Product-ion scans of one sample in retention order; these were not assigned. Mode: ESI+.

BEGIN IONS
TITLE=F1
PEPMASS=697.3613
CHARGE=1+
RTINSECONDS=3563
235.2754 1
305.2658 20
323.2781 100
340.0065 29
679.5137 11
680.3529 51
END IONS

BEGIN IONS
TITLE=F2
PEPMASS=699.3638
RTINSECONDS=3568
207.1443 4
280.2799 8
294.3511 4
295.3203 2
305.2744 20
323.3074 100
324.2854 49
325.3690 48
340.0126 23
341.0904 16
342.0671 24
680.1274 10
681.0988 13
682.2204 94
END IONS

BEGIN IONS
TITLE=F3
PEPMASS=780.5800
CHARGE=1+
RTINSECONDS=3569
363.3342 19
387.3494 24
388.3393 37
389.3247 21
390.3265 21
392.3700 87
393.3571 100
394.3347 41
418.3707 77
421.3802 24
639.6796 73
721.5900 33
761.7001 18
762.6659 41
END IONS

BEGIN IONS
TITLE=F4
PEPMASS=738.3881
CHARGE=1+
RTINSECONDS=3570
163.9759 3
267.2526 2
294.3068 13
295.2878 13
296.3632 3
378.2793 7
400.2894 6
414.2845 4
575.5841 3
597.5734 4
615.6746 3
679.6043 3
695.5596 100
720.6469 3
END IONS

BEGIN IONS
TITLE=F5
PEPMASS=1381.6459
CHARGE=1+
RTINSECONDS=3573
429.4230 7
566.9258 6
784.1146 6
795.8204 6
811.7179 8
814.6555 100
815.8586 15
875.8549 7
1093.5187 5
1178.0104 6
1263.1226 8
1279.3462 6
1310.2484 6
1322.1344 6
END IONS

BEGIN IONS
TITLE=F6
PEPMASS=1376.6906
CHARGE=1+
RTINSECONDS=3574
769.8918 33
838.4459 34
850.8590 31
979.0483 31
1012.9606 100
1098.9783 33
1187.6332 33
1220.1748 40
1273.3904 31
1289.1288 33
1302.2036 41
1315.2427 56
1317.7476 38
1341.7900 57
END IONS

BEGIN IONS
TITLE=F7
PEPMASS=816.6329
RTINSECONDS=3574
183.9804 100
184.9756 26
185.9529 9
369.2546 3
432.3457 2
505.2523 2
631.6129 4
693.5250 6
718.5373 1
757.5110 15
759.5689 2
773.5090 6
798.6653 3
816.6353 12
END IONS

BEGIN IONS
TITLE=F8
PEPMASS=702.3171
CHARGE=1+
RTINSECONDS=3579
339.3205 27
364.3019 100
390.3525 2
392.3881 4
683.9357 1
684.6670 15
END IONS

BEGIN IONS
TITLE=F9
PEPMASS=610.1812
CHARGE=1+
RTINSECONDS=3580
149.0447 23
221.0841 47
222.0847 18
239.0945 13
266.9987 18
281.0507 25
282.0514 18
285.0092 28
286.0099 15
299.0611 16
355.0692 94
356.0698 100
400.9833 16
401.9840 17
END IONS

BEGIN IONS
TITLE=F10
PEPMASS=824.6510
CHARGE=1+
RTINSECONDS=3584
183.9593 46
184.9885 4
186.0375 2
625.6108 1
639.7090 3
641.5861 9
681.6091 7
682.8880 19
683.6396 100
684.2622 2
764.7712 3
765.5967 48
766.5757 2
END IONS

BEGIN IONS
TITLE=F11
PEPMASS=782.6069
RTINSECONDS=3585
95.0852 6
146.9817 100
184.0731 51
392.3235 6
393.3270 4
417.3363 6
418.3394 13
419.3429 10
577.4995 17
577.5736 16
599.4914 25
599.5645 6
723.5304 38
724.5355 4
END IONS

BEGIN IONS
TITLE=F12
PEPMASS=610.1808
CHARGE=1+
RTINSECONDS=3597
147.0655 7
149.0447 16
221.0842 35
239.0948 9
266.9988 18
281.0509 24
285.0094 24
299.0612 14
326.9652 4
344.9760 4
355.0694 100
400.9839 18
415.0364 11
418.9941 4
END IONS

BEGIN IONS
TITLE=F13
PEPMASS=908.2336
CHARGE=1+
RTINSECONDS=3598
147.0655 8
149.0448 20
207.0322 16
209.0119 5
223.0636 31
225.0427 37
266.9988 52
281.0509 83
285.0094 75
299.0612 49
324.9864 8
341.0174 66
355.0694 100
359.0282 39
END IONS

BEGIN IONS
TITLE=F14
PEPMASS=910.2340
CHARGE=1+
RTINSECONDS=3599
223.0634 31
266.9985 19
281.0505 45
282.0515 14
283.0475 15
285.0094 25
299.0605 25
341.0168 40
342.0179 19
343.0153 18
355.0691 100
356.0700 49
357.0668 52
359.0279 20
END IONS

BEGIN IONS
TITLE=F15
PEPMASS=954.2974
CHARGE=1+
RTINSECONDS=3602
223.0641 3
252.2681 12
264.2681 100
266.9979 3
281.0507 3
282.2789 12
341.0172 5
355.0688 8
356.0702 3
357.0671 3
359.0257 3
612.6078 5
614.6208 7
630.6184 7
END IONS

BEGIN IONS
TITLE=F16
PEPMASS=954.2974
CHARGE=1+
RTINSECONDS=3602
264.2562 59
341.0732 15
355.1132 48
356.0794 26
357.1197 31
429.0935 78
430.1430 46
431.1125 72
445.1866 17
612.6734 99
614.7219 23
630.6978 91
890.4404 34
891.3078 100
END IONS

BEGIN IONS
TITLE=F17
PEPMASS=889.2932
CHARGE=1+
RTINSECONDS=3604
146.9815 29
184.0730 100
185.0766 5
207.9979 14
283.0188 23
284.0208 6
463.2190 9
683.5903 8
684.5993 5
705.5770 21
706.5874 9
748.4734 6
801.5347 62
802.5371 38
END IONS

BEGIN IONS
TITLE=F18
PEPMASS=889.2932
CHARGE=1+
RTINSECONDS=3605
283.0453 8
605.4407 9
703.7676 7
704.7313 7
705.6866 13
706.7928 10
801.6174 87
802.6470 42
828.7407 14
829.6804 100
830.7493 39
831.5916 7
870.8820 19
871.8129 22
END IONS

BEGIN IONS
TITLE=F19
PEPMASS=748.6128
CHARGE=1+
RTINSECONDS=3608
184.0126 100
184.9968 18
186.0083 6
364.3118 2
385.3389 1
479.4153 2
480.5841 1
510.4888 1
607.6652 4
705.6297 2
730.8369 1
END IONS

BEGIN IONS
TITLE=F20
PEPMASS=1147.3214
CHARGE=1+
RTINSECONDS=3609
355.0802 24
357.1276 23
361.2671 11
429.2094 40
430.2145 26
445.2170 15
503.2803 14
504.1556 21
986.9380 13
1088.5221 15
1089.9800 19
1112.3795 52
1113.3733 100
1130.2188 20
END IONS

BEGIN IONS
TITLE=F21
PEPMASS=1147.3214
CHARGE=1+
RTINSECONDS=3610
281.0030 8
340.9782 8
342.0349 8
355.0998 33
356.0991 12
371.0680 11
429.1682 29
430.0776 28
445.3255 9
503.3223 13
568.9540 9
1096.4424 8
1111.3975 31
1112.3259 100
END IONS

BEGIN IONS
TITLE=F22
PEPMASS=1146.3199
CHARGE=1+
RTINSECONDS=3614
267.0489 5
281.0829 24
341.0446 8
355.1234 44
371.1730 13
429.1639 44
503.1329 9
519.2821 4
577.2180 4
798.7570 4
1093.2656 5
1094.5203 5
1109.8308 11
1111.1696 100
END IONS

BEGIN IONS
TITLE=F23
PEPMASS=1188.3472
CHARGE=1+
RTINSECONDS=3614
469.8710 24
524.3538 24
710.5613 34
869.8614 27
902.3154 43
927.8713 27
931.0465 21
948.9562 37
1039.1383 26
1100.2128 47
1114.1151 73
1129.2098 26
1169.9004 15
1171.1368 100
END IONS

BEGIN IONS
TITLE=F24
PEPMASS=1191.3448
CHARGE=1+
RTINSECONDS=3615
469.4226 6
493.7018 7
595.6841 6
615.7501 5
747.4017 7
789.7575 7
804.2538 18
817.8417 10
871.8674 15
1044.1936 11
1089.9385 6
1131.8325 6
1175.2308 7
1191.3390 100
END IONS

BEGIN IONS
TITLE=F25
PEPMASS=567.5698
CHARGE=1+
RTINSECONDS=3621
283.3167 74
284.3481 5
311.3246 86
312.3479 7
328.3850 100
329.3769 11
547.7822 2
548.6812 83
549.6505 18
END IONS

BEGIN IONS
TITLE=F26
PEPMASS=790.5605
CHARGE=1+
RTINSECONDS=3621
184.0142 60
185.0212 11
186.0035 2
591.7291 1
605.6550 100
649.7597 2
692.5854 1
731.6868 1
747.7047 4
END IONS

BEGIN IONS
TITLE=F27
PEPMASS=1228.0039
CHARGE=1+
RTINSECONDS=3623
588.5689 4
759.6031 6
760.7267 100
774.5281 4
788.6733 6
794.9327 5
795.7149 16
834.7283 4
970.9280 4
1152.1327 3
1154.1665 4
1155.9586 4
1210.0410 16
1219.2023 5
END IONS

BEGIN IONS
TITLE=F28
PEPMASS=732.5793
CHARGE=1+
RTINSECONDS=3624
184.0168 21
339.3388 14
340.3227 22
341.3345 13
364.3080 80
365.3034 100
366.2861 52
367.3441 21
368.3460 34
369.3476 26
392.3687 60
393.3212 92
394.3142 57
714.6505 58
END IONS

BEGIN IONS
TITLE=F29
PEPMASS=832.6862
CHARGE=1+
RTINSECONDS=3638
184.0255 41
185.0082 5
385.3439 15
386.3261 27
387.3506 14
446.4238 65
447.4197 100
448.4286 64
633.7851 19
647.7500 17
691.7215 11
745.2183 4
773.6608 19
814.6996 37
END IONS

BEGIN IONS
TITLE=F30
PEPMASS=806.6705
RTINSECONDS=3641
93.0694 3
95.0851 4
121.1010 3
184.0730 100
185.0768 8
294.3152 4
385.2729 9
386.2767 16
387.2795 9
389.3044 16
392.2918 18
415.3202 98
421.3265 4
665.5856 3
END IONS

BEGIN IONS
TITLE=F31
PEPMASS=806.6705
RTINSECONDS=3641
184.0309 13
294.3472 5
385.3296 4
386.3260 7
389.3579 6
392.3629 100
415.3521 50
418.3738 18
420.3895 17
421.3877 25
422.3903 13
665.6874 20
762.6923 4
788.7018 20
END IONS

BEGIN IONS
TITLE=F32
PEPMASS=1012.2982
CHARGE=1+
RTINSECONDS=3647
266.9951 6
281.0417 29
325.0674 7
341.0280 18
355.0961 51
371.1310 16
429.1183 100
445.1369 15
503.1469 82
519.2674 7
725.2073 7
961.7896 9
963.2239 84
977.1921 35
END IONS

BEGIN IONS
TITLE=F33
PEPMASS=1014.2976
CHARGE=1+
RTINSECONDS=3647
281.0318 35
341.0483 18
355.1047 57
356.1509 15
357.1357 18
429.2462 61
430.1455 38
431.2170 57
503.1602 48
504.2700 46
505.1753 67
964.6131 30
965.3170 100
979.3713 43
END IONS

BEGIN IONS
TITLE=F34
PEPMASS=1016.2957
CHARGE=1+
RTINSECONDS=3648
281.0842 29
355.0801 24
357.1577 19
358.1153 21
429.1517 31
430.0808 37
431.1459 59
432.1905 19
504.2101 22
505.1785 41
506.1038 23
966.1514 20
967.2007 100
981.2464 35
END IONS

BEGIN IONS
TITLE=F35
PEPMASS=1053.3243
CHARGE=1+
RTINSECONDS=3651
390.1030 12
470.2390 26
615.5428 14
689.8300 11
854.8588 12
891.1231 25
965.0526 100
993.0795 12
993.7209 20
994.7606 18
1017.7880 14
1023.7377 12
1035.1962 25
1035.8672 40
END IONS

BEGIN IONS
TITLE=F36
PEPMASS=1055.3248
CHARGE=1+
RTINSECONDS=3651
637.5519 15
758.0164 18
796.7843 15
850.5253 31
866.2064 37
871.7092 16
935.0322 17
967.0891 50
968.0234 32
1017.8193 29
1019.8924 50
1021.6976 45
1036.9852 22
1037.8728 100
END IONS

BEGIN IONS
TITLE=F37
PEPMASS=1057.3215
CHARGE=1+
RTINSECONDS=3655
431.0939 38
601.5019 37
787.8705 40
856.8928 38
910.2617 38
969.1572 62
977.4374 55
979.2010 42
997.3932 100
1011.9846 45
1021.9239 74
1038.8724 76
1039.8888 100
1041.3551 39
END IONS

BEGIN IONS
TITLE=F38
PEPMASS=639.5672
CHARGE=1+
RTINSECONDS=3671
201.0807 4
203.1160 5
267.2224 7
269.2093 13
285.1955 13
317.3674 8
335.3463 100
547.6404 17
565.5885 11
581.5931 8
583.5007 7
603.6000 10
621.6148 59
622.5853 5
END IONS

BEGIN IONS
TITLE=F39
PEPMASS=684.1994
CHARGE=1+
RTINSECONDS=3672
149.0448 23
207.0322 11
221.0843 44
225.0428 22
239.0950 11
266.9989 11
281.0510 18
285.0096 14
299.0613 11
341.0175 100
355.0696 63
359.0283 60
400.9841 16
429.0883 39
END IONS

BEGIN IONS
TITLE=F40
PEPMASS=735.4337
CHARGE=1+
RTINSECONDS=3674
183.9815 62
184.9491 6
321.9637 25
361.3597 33
379.3482 100
589.5870 12
592.6039 7
593.6195 15
594.6473 18
611.6033 22
615.6459 7
637.5909 14
717.7952 9
718.4963 22
END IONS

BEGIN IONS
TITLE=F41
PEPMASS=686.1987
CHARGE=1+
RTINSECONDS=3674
149.0449 47
221.0845 70
225.0430 38
341.0178 99
342.0183 64
343.0156 100
355.0699 60
356.0705 42
357.0677 66
359.0284 55
360.0289 37
361.0260 60
429.0885 26
431.0866 53
END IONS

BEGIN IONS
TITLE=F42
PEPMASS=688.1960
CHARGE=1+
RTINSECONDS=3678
149.0447 33
221.0840 37
223.0803 33
341.0172 35
342.0177 36
343.0150 100
344.0150 43
345.0131 33
357.0673 59
358.0677 28
361.0255 63
362.0255 28
431.0860 34
433.0840 27
END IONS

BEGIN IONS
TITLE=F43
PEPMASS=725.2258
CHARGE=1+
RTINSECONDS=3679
361.4231 31
362.3218 12
364.2905 100
365.3068 56
386.3015 12
579.8340 13
600.6816 18
601.6741 9
627.6957 17
666.6711 31
681.5576 55
682.6742 18
706.7092 16
707.7885 20
END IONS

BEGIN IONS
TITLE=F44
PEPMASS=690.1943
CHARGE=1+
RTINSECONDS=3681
149.0448 38
221.0841 33
223.0805 54
343.0148 89
344.0152 70
345.0125 100
346.0128 30
357.0674 53
358.0674 46
359.0639 66
361.0266 56
362.0255 43
363.0233 57
433.0845 47
END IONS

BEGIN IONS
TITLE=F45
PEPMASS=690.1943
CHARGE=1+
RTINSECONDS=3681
343.0378 10
344.0811 9
345.0601 11
357.1161 13
358.1289 11
359.1119 17
360.1282 6
361.0959 5
430.1558 6
431.1534 42
432.1567 47
433.1491 100
434.1348 45
435.1199 46
END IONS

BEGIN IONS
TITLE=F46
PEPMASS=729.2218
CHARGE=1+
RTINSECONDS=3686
90.9781 51
91.0918 64
146.9813 86
157.1012 56
188.8156 59
324.3419 62
333.3587 64
337.2763 62
338.2799 73
339.2891 84
340.2917 100
658.7796 79
END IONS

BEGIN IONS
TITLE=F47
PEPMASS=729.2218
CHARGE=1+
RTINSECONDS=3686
339.2681 23
340.2805 17
390.3044 100
391.3792 60
392.4171 73
393.3997 27
588.5150 11
631.7006 10
669.6432 34
670.7898 9
671.8079 14
685.6160 12
710.8444 19
711.7295 59
END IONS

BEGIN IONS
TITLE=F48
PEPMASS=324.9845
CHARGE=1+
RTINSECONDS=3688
136.9916 7
165.1368 7
179.1660 9
223.2349 9
237.2074 9
265.1445 79
266.0847 9
267.0911 12
279.2430 9
289.3156 15
306.3356 9
307.2509 100
308.2725 10
310.0699 38
END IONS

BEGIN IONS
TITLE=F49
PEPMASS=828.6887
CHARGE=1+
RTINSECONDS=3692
93.0696 1
95.0851 2
120.9659 13
124.9996 6
145.9977 1
164.0082 10
176.9919 2
184.0730 100
185.0767 11
186.0774 5
335.3304 4
489.2373 3
687.5669 3
785.5463 2
END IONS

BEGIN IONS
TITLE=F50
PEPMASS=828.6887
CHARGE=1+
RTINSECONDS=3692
183.9673 17
184.9508 2
442.3109 7
489.3640 2
507.2479 3
629.6298 7
643.6640 2
666.6962 39
687.6406 16
705.6374 10
769.6591 4
785.5944 100
810.7733 6
828.6866 12
END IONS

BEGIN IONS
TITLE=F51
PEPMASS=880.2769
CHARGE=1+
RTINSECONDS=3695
163.0603 4
184.0729 2
207.0680 2
223.0634 2
237.0790 100
238.0795 28
239.0755 22
281.0499 1
311.0977 5
312.0979 2
313.0954 2
END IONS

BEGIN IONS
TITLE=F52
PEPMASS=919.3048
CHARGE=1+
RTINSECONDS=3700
92.8802 4
184.0728 100
185.0772 11
218.1719 4
268.0038 5
312.3261 5
399.3012 5
407.1179 4
490.1548 6
496.2997 5
619.0034 6
654.6097 15
778.6171 11
839.3413 6
END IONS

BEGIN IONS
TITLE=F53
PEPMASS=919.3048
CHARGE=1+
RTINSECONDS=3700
734.7122 2
821.7234 3
831.0639 4
831.8660 2
836.8383 11
837.7422 100
838.3539 6
858.7755 7
859.6550 11
860.9333 3
861.8204 4
883.8507 2
900.8513 10
901.9355 9
END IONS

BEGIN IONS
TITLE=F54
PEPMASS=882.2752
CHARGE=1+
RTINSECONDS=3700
163.0604 5
165.0574 2
184.0729 5
223.0636 2
237.0790 100
238.0794 46
239.0755 59
240.0770 11
241.0718 3
283.0501 2
311.0966 5
312.0967 3
313.0952 6
314.0939 2
END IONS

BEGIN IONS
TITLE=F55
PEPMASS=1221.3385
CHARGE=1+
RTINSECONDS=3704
281.0449 16
341.0612 10
355.1490 26
356.0953 11
370.9990 5
372.2205 5
429.1118 38
430.1409 34
503.2205 28
504.2315 22
742.2331 4
814.8383 5
1185.0889 19
1186.2374 100
END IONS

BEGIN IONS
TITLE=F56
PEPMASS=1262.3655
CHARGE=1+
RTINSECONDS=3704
601.7826 8
629.3088 7
651.4935 8
837.7486 24
838.7896 9
839.5532 9
842.6239 13
951.1440 6
1027.4912 6
1101.0239 21
1175.0200 100
1203.8958 6
1204.9561 6
1246.5558 7
END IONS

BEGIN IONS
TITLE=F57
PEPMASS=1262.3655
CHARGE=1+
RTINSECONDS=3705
642.0936 7
782.9689 9
838.7814 6
966.0963 9
998.7932 6
1012.1975 6
1018.9513 7
1026.1754 11
1085.8484 18
1100.2156 27
1103.9552 6
1172.9501 26
1174.0409 100
1224.8936 6
END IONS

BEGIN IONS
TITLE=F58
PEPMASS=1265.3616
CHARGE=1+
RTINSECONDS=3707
399.4595 19
837.5140 32
839.1890 18
912.8687 34
1089.1882 38
1102.0144 30
1103.3730 28
1116.2548 21
1176.1045 47
1177.2338 100
1205.2141 21
1205.8796 21
1247.1320 27
1249.5646 38
END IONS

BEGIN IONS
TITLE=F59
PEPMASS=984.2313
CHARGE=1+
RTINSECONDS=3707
281.0109 72
341.0241 46
355.0469 95
356.1082 54
371.1660 96
372.1444 100
373.1635 62
429.2713 63
430.1639 48
445.1346 71
447.2245 48
838.8830 71
965.9452 62
967.0449 68
END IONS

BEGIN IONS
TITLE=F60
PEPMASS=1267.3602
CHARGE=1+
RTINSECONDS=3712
796.8047 23
818.0255 22
826.6128 22
838.8740 71
1045.8033 23
1119.7026 40
1135.2136 35
1141.5850 41
1178.9386 27
1232.3940 29
1246.0513 36
1250.1954 100
1251.3088 57
1252.1962 66
END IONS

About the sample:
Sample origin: Homo sapiens
Instrument: LTQ Orbitrap Velos
Sample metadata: time: 18 hours; treatment: mock infection; material: Calu-3 2B4 cells; method: lipidomics, positive mode
Project: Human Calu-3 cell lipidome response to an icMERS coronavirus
